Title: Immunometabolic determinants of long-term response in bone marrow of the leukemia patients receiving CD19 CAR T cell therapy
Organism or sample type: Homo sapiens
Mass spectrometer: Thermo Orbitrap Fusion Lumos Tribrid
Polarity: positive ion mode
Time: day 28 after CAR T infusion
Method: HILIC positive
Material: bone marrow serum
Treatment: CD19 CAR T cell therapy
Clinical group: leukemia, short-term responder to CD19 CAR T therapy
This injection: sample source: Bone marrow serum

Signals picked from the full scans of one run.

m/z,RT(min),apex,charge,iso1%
155.0451,6.33,5.9e5,-,-
89.0709,6.33,3.9e5,-,-
179.0452,6.33,3.8e5,-,-
283.0328,6.33,3.6e5,-,-
402.2342,6.33,2.0e5,-,-
191.0452,6.33,1.7e5,-,-
105.0658,6.34,7.4e5,1,11
430.2951,6.34,6.8e5,1,28
380.2559,6.34,6.6e5,1,19
488.2980,6.34,5.3e5,1,26
289.0408,6.34,3.5e5,-,-
448.3058,6.34,3.3e5,1,25
97.0760,6.34,3.3e5,-,-
343.0447,6.34,2.2e5,-,-
264.2686,6.34,2.0e5,-,-
266.0329,6.34,1.8e5,-,-
103.0866,6.35,6.9e5,-,-
115.0866,6.35,5.8e5,-,-
129.1022,6.35,3.8e5,-,-
211.1441,6.35,3.7e5,1,17
142.0862,6.35,3.2e5,-,-
358.2072,6.35,3.0e5,-,-
204.0866,6.35,1.7e5,-,-
106.0862,6.36,1.8e6,-,-
83.0604,6.36,8.5e5,-,-
197.1284,6.36,3.8e5,-,-
207.1240,6.36,3.6e5,-,-
245.9826,6.36,2.7e5,-,-
362.0888,6.37,5.4e5,-,-
206.1400,6.37,5.1e5,-,-
86.0600,6.37,3.0e5,-,-
144.0655,6.37,2.4e5,-,-
225.1599,6.37,1.9e5,-,-
297.1544,6.37,1.9e5,-,-
246.1085,6.38,1.4e6,1,10
126.1364,6.38,4.6e5,-,-
314.1810,6.38,3.8e5,-,-
114.0662,6.38,3.6e5,-,-
80.1310,6.38,3.4e5,-,-
239.1490,6.38,3.0e5,-,-
